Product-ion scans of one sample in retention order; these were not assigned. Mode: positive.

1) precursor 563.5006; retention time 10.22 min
M/Z,I(rel)
90.054,5
96.088,4
133.992,6
135.119,7
137.130,5
153.131,5
167.180,7
168.141,7
224.925,5
238.015,5
239.232,8
244.020,5
288.917,4
309.125,5
325.211,4
337.197,7
338.196,4
370.230,6
382.993,6
412.032,4
421.367,4
429.778,4
465.350,5
466.836,7
478.878,5
507.300,4
515.667,5
522.667,4
534.216,6
541.352,7
544.458,4
560.391,4
561.127,5
561.252,10
561.379,7
563.501,100

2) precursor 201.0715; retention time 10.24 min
M/Z,I(rel)
98.980,17
102.092,11
116.975,18
129.995,12
153.968,9
158.014,13
158.976,24
160.026,8
160.966,14
176.965,5
177.984,13
179.001,19
183.143,15
184.132,14
195.984,9
196.974,19
201.071,100

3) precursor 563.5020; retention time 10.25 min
M/Z,I(rel)
79.052,7
80.946,5
81.065,10
95.086,7
112.120,6
121.101,7
129.051,7
139.106,7
151.980,5
161.017,9
169.008,5
176.972,5
177.164,5
199.098,5
220.935,4
223.140,6
227.126,4
233.229,12
234.956,7
236.957,5
300.810,4
310.304,4
337.194,4
339.793,4
349.803,7
372.247,5
395.487,6
399.268,12
432.820,4
440.853,7
496.745,6
502.317,5
520.952,5
561.250,6
561.487,5
563.502,100

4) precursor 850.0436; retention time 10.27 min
M/Z,I(rel)
95.089,3
117.091,4
166.922,4
198.971,4
228.947,4
276.977,5
285.276,4
294.000,4
320.914,4
415.222,4
471.971,4
479.338,4
484.404,4
523.950,6
596.129,4
607.442,4
617.549,5
655.949,4
675.929,4
675.975,7
676.996,4
686.098,4
693.983,6
721.505,4
801.509,4
802.491,6
806.438,4
808.003,100
808.090,3
808.997,17
822.437,5
824.922,5
846.412,4
847.396,7
847.474,3
850.049,30

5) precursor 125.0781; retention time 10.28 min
M/Z,I(rel)
80.051,12
115.026,8
115.944,4
115.964,10
116.971,5
125.079,100

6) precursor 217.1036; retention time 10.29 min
M/Z,I(rel)
135.926,5
139.069,11
148.076,7
153.932,11
162.039,12
170.984,4
176.056,5
176.949,7
176.986,5
192.968,14
193.996,8
194.961,9
210.969,8
217.103,100

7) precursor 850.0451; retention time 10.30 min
M/Z,I(rel)
126.056,5
145.993,4
245.937,11
294.995,5
319.933,13
325.278,4
348.970,4
405.142,4
414.215,5
419.982,4
448.219,5
503.319,4
521.455,6
522.401,5
543.957,5
547.176,4
563.498,6
575.507,6
591.523,8
620.308,6
675.971,15
676.927,4
779.453,5
779.490,4
780.481,4
780.531,6
793.513,5
806.480,4
808.003,100
808.996,26
809.067,5
832.483,4
847.462,6
848.462,5
848.514,6
850.050,46

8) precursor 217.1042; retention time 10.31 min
M/Z,I(rel)
80.946,12
83.021,5
90.980,7
97.065,7
107.047,3
115.990,4
133.931,4
135.923,8
151.942,6
169.954,4
174.961,6
181.121,7
192.963,3
193.926,7
201.107,6
213.879,6
217.105,100

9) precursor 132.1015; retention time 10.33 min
M/Z,I(rel)
80.002,37
86.095,46
87.054,27
97.009,52
98.008,79
106.015,28
109.020,10
111.020,84
112.014,26
113.963,12
115.962,12
116.974,32
117.962,22
118.062,27
120.019,40
122.968,18
132.098,100

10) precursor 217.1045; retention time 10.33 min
M/Z,I(rel)
80.945,17
133.830,9
133.929,5
135.930,10
151.938,7
157.025,9
157.084,6
158.962,9
173.955,10
174.896,8
175.870,10
176.948,7
195.997,8
217.105,100

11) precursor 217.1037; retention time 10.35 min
M/Z,I(rel)
76.076,8
135.923,11
146.119,6
175.033,12
176.951,17
189.096,8
217.104,100

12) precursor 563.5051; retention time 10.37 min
M/Z,I(rel)
83.086,8
95.084,6
99.080,6
109.102,5
124.080,6
149.132,12
151.148,5
163.149,6
184.835,5
187.113,7
198.081,6
228.976,6
233.228,9
234.222,7
234.970,5
236.043,9
251.235,6
311.188,5
311.307,6
319.770,9
408.874,7
411.029,8
414.875,6
450.794,5
452.834,5
473.234,6
494.850,9
495.000,5
500.723,7
514.792,6
527.732,8
530.600,7
544.479,5
561.346,12
561.406,11
563.508,100

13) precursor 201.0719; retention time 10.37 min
M/Z,I(rel)
98.975,9
117.073,8
130.963,5
133.988,4
154.965,6
158.883,11
159.970,21
160.946,7
167.107,7
175.991,6
176.981,8
177.964,9
177.977,10
183.148,10
185.116,11
201.071,100

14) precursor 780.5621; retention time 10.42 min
M/Z,I(rel)
97.099,3
135.122,4
146.981,15
151.147,3
163.153,3
184.072,64
185.073,7
195.002,19
198.974,9
239.233,3
247.049,3
313.275,5
325.273,5
353.305,7
354.307,5
364.717,5
427.213,5
489.263,4
524.369,3
589.518,34
590.524,13
591.533,100
592.470,6
592.539,36
593.544,8
597.472,9
598.494,3
604.547,3
605.531,3
693.988,8
721.475,7
722.506,3
763.532,3
763.684,3
778.072,5
780.555,31

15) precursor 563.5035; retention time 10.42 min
M/Z,I(rel)
80.949,5
81.069,7
83.033,5
83.082,11
95.085,8
97.100,5
109.097,11
119.088,4
125.133,9
125.894,4
149.100,5
167.070,4
184.889,4
187.078,5
234.999,5
235.095,4
240.245,4
245.116,6
251.236,6
254.886,5
309.247,4
330.960,4
337.212,6
339.216,4
407.036,4
418.696,4
432.736,4
437.476,7
446.873,5
450.386,5
478.308,5
479.191,4
517.409,6
525.749,4
546.213,4
563.506,100

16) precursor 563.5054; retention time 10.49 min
M/Z,I(rel)
95.083,10
107.093,7
113.096,7
121.100,5
136.059,5
137.127,7
185.075,5
196.943,8
265.070,5
270.314,4
284.077,4
310.315,4
313.196,5
313.261,4
320.906,6
331.209,4
339.002,4
352.001,4
355.211,5
380.817,4
389.169,4
391.920,7
398.766,10
405.026,5
409.183,4
425.821,5
426.915,5
432.194,5
437.195,4
448.065,4
477.310,5
506.475,5
560.747,5
561.335,5
561.401,6
563.504,100

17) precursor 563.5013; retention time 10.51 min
M/Z,I(rel)
81.072,4
83.081,4
95.084,4
109.102,4
123.115,7
135.117,3
137.107,4
233.166,3
244.907,4
249.222,5
282.031,4
282.924,3
310.284,4
313.285,5
329.200,4
354.827,3
375.891,5
382.948,4
386.733,3
386.907,4
398.770,3
407.769,3
410.281,4
411.029,5
446.994,5
455.820,5
478.342,3
500.088,4
516.198,4
522.834,5
544.100,4
546.603,3
557.396,5
561.317,3
561.372,6
563.505,100

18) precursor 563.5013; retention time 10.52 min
M/Z,I(rel)
81.071,8
83.085,12
84.088,4
85.103,8
109.101,8
123.116,5
135.993,4
137.132,6
139.109,6
163.044,4
167.141,7
201.102,5
212.970,6
239.228,5
245.836,3
247.089,3
282.279,5
284.011,7
295.154,3
324.909,7
337.977,5
356.912,4
367.992,4
381.186,4
402.822,5
408.839,5
427.832,4
479.708,4
481.663,4
483.353,5
496.878,5
544.184,5
560.388,5
561.329,4
561.935,5
563.507,100

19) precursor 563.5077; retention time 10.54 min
M/Z,I(rel)
81.066,5
97.100,5
101.094,6
111.115,4
117.996,6
137.138,5
151.151,5
183.107,6
195.153,6
204.150,5
207.100,5
228.976,9
233.177,4
244.057,7
268.867,6
271.837,5
282.280,9
308.898,4
329.021,5
332.186,5
339.224,4
342.872,5
398.761,6
399.775,8
407.770,8
424.876,5
450.206,5
451.776,5
478.331,5
479.325,4
483.984,5
523.061,5
546.504,4
560.391,9
561.364,10
563.503,100

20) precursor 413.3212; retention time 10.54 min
M/Z,I(rel)
82.947,6
106.024,6
112.014,5
118.917,6
161.019,6
173.081,6
181.118,4
187.109,6
192.844,5
199.883,6
201.042,5
202.105,4
203.023,6
215.000,6
232.967,4
244.081,4
244.950,7
252.224,4
252.924,5
254.954,6
264.267,4
273.148,4
299.036,4
302.205,6
311.182,6
312.169,5
322.236,4
323.154,5
351.174,4
355.221,5
361.060,4
371.163,5
380.263,6
397.123,6
400.785,6
413.322,100

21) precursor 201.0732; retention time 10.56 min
M/Z,I(rel)
80.945,13
116.973,8
132.986,7
142.935,9
157.985,10
159.971,7
160.950,7
161.970,8
177.979,24
182.050,7
183.138,10
201.070,100

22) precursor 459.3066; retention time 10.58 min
M/Z,I(rel)
152.120,5
174.081,8
226.890,6
234.919,4
237.075,6
242.171,5
250.936,5
259.096,4
300.060,7
328.005,9
329.910,6
336.138,5
345.051,5
347.187,5
374.943,5
379.723,9
391.132,5
397.816,5
398.206,6
403.818,6
412.897,4
413.911,3
415.953,4
419.150,5
419.253,8
431.182,3
447.198,6
457.230,8
457.313,7
457.352,10
459.313,100

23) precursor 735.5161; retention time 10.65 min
M/Z,I(rel)
83.083,1
97.102,2
111.078,1
124.998,5
129.990,1
135.116,2
138.132,1
148.053,1
184.073,100
185.078,8
186.073,1
187.094,1
204.979,1
239.240,3
251.231,1
312.272,1
313.276,3
314.252,2
314.865,1
325.274,3
379.992,1
405.242,1
549.487,1
550.486,1
561.692,1
563.506,96
563.646,1
564.506,49
565.508,7
691.705,1
702.521,1
712.434,1
732.550,44
733.483,1
733.554,23
735.523,2

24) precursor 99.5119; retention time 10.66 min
M/Z,I(rel)
78.998,15
79.996,17
87.003,31
88.003,84
89.001,15
96.011,11
97.008,100
98.006,56

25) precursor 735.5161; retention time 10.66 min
M/Z,I(rel)
81.070,1
87.091,1
123.115,2
124.999,5
135.117,2
149.133,2
184.073,93
185.076,11
194.066,1
233.224,3
239.233,1
240.243,1
251.235,3
294.277,1
325.273,4
395.205,1
461.267,1
549.487,2
563.384,2
563.502,100
564.506,39
565.514,6
732.554,36
733.480,1
733.556,17

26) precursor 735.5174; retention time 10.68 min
M/Z,I(rel)
83.083,1
86.093,1
95.084,1
123.114,2
125.000,5
149.130,2
150.139,2
177.119,1
184.073,95
185.077,8
186.076,3
221.223,1
239.238,5
251.237,3
259.167,1
313.273,4
325.277,5
368.212,1
376.187,1
388.665,1
563.503,100
564.336,1
564.417,2
564.505,38
565.510,7
566.514,2
718.533,2
732.553,51
733.494,3
733.557,30
735.519,1

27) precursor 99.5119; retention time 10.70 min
M/Z,I(rel)
74.938,4
78.999,21
80.937,5
81.960,6
87.003,8
88.004,30
89.002,10
97.009,100
98.011,10

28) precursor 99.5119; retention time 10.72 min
M/Z,I(rel)
77.996,6
83.996,8
88.004,68
89.001,13
89.949,7
93.000,12
97.010,100

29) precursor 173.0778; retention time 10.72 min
M/Z,I(rel)
113.960,5
131.094,3
132.098,7
149.024,7
149.936,5
150.875,4
151.940,10
153.962,10
154.973,5
155.975,6
173.077,100

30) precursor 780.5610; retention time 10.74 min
M/Z,I(rel)
83.080,2
86.096,4
146.981,16
166.065,3
184.073,100
195.001,13
198.973,12
239.239,4
258.090,3
265.269,3
278.082,2
279.267,2
351.139,2
353.306,2
367.224,2
389.315,3
489.251,2
561.976,3
575.518,6
576.509,3
589.516,16
590.521,6
591.471,3
591.536,58
592.537,31
593.539,5
597.482,10
598.480,6
604.541,4
605.543,6
693.994,8
721.483,8
722.484,5
736.000,3
778.076,3
778.555,2

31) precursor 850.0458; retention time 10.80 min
M/Z,I(rel)
95.084,4
126.058,7
156.991,5
165.167,4
175.992,6
184.069,5
258.923,4
275.038,6
283.996,4
320.923,5
365.075,4
460.748,4
478.330,5
485.161,4
522.595,6
523.155,4
537.022,5
537.217,4
563.515,6
563.984,4
577.525,4
578.505,5
589.174,4
602.406,4
603.551,5
675.977,9
779.473,10
780.543,5
801.499,7
807.880,5
808.001,100
808.999,22
811.317,4
848.451,5
848.539,11
850.054,33

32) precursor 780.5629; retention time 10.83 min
M/Z,I(rel)
97.098,4
124.920,2
131.032,2
146.981,16
184.039,2
184.074,100
185.081,4
195.002,21
198.974,12
216.987,3
239.232,3
264.267,2
353.302,3
437.206,4
501.270,2
563.516,3
575.506,5
576.497,2
589.524,14
590.532,6
591.535,77
591.824,2
592.537,26
593.544,9
597.484,8
598.479,2
599.499,4
603.534,4
604.559,4
605.544,4
693.989,7
721.474,6
722.468,3
736.043,5
763.551,2
778.093,8

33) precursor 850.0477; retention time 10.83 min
M/Z,I(rel)
161.013,4
268.920,5
275.968,5
281.244,4
285.242,5
293.982,5
305.981,7
359.926,6
389.948,5
478.236,7
502.325,8
522.460,4
549.501,5
563.496,14
563.971,5
577.540,4
608.347,5
655.977,9
660.739,4
675.970,17
694.022,7
695.976,8
713.392,4
779.489,12
780.542,9
789.437,4
807.701,6
807.890,6
808.002,100
809.000,20
810.010,6
815.492,4
841.584,4
847.496,6
848.537,7
850.044,42

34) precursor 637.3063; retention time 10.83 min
M/Z,I(rel)
132.985,6
133.086,4
144.067,6
147.118,7
257.897,5
260.996,6
283.110,7
314.292,7
337.020,46
371.087,9
381.287,5
384.874,5
384.911,5
393.085,13
411.112,4
429.415,7
440.755,7
463.236,4
469.112,5
470.117,5
493.950,5
497.009,6
504.315,6
524.888,9
525.183,16
547.891,6
568.072,6
581.243,62
582.135,9
582.225,11
586.702,4
603.781,5
618.148,5
634.624,6
635.726,3
637.308,100

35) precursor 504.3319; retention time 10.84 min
M/Z,I(rel)
139.888,6
152.903,5
162.993,6
164.005,8
168.038,6
173.096,8
175.078,8
176.069,6
181.119,9
190.118,7
193.051,8
209.221,9
216.093,6
249.110,7
254.137,9
262.930,6
298.163,6
312.049,6
312.205,8
331.165,7
332.189,7
353.829,5
368.898,5
392.219,12
396.192,10
411.014,8
416.263,9
434.531,8
442.766,8
444.307,15
447.280,9
452.768,7
478.319,6
489.361,10
502.310,9
504.336,100

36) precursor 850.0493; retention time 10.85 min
M/Z,I(rel)
130.844,7
144.064,6
198.973,10
240.983,7
265.979,7
274.975,6
275.958,7
285.246,7
299.927,14
324.173,6
325.267,6
359.191,6
408.893,6
464.709,6
489.688,8
490.224,7
502.346,8
523.965,6
551.116,6
563.970,8
577.525,10
602.640,6
655.997,6
659.256,7
675.980,28
687.203,7
764.746,6
780.468,7
780.572,9
807.892,6
807.998,100
808.089,6
809.003,6
827.452,6
848.521,20
850.048,39

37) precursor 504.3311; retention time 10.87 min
M/Z,I(rel)
147.111,3
149.122,3
160.974,3
163.115,3
185.882,4
190.121,4
216.106,5
219.968,3
230.981,5
236.128,3
261.128,3
276.913,2
277.869,3
295.891,3
310.065,3
323.002,3
339.170,4
352.795,5
354.312,4
378.126,5
381.912,3
386.271,4
409.103,3
411.024,3
439.745,3
442.280,4
442.840,2
444.305,3
444.805,4
445.265,3
456.793,3
474.932,3
480.738,3
493.002,5
502.316,7
504.331,100

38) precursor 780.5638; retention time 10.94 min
M/Z,I(rel)
86.096,3
124.998,5
146.981,12
184.072,100
185.075,4
195.004,10
198.975,7
216.990,2
261.255,2
279.275,2
281.211,2
313.274,2
353.306,4
563.406,2
575.499,2
576.511,2
589.428,2
589.527,17
590.524,6
591.536,57
592.538,25
593.542,6
597.490,9
598.488,4
599.484,2
604.538,5
605.533,3
611.490,2
693.988,9
721.485,7
722.493,2
736.033,3
763.548,2
778.066,2
778.469,2
780.553,42

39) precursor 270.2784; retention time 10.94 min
M/Z,I(rel)
85.102,8
183.950,6
187.095,3
195.106,5
195.134,6
196.901,7
199.986,3
213.112,5
227.089,5
231.868,4
247.966,7
270.276,100

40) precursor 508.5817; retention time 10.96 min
M/Z,I(rel)
127.145,4
155.156,2
177.015,2
177.112,2
184.940,3
208.867,3
236.964,2
238.895,3
239.238,2
242.950,2
259.111,3
277.935,3
279.275,4
283.261,3
294.864,3
307.908,5
308.941,2
323.262,3
324.900,3
346.785,3
410.020,2
417.838,2
427.956,3
439.473,2
448.375,2
449.039,4
471.312,4
493.407,2
497.260,4
502.109,3
505.340,2
506.115,2
506.422,6
506.581,3
508.582,100

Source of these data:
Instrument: maXis
Run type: blank
Data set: CalTech murine model autism study
Repository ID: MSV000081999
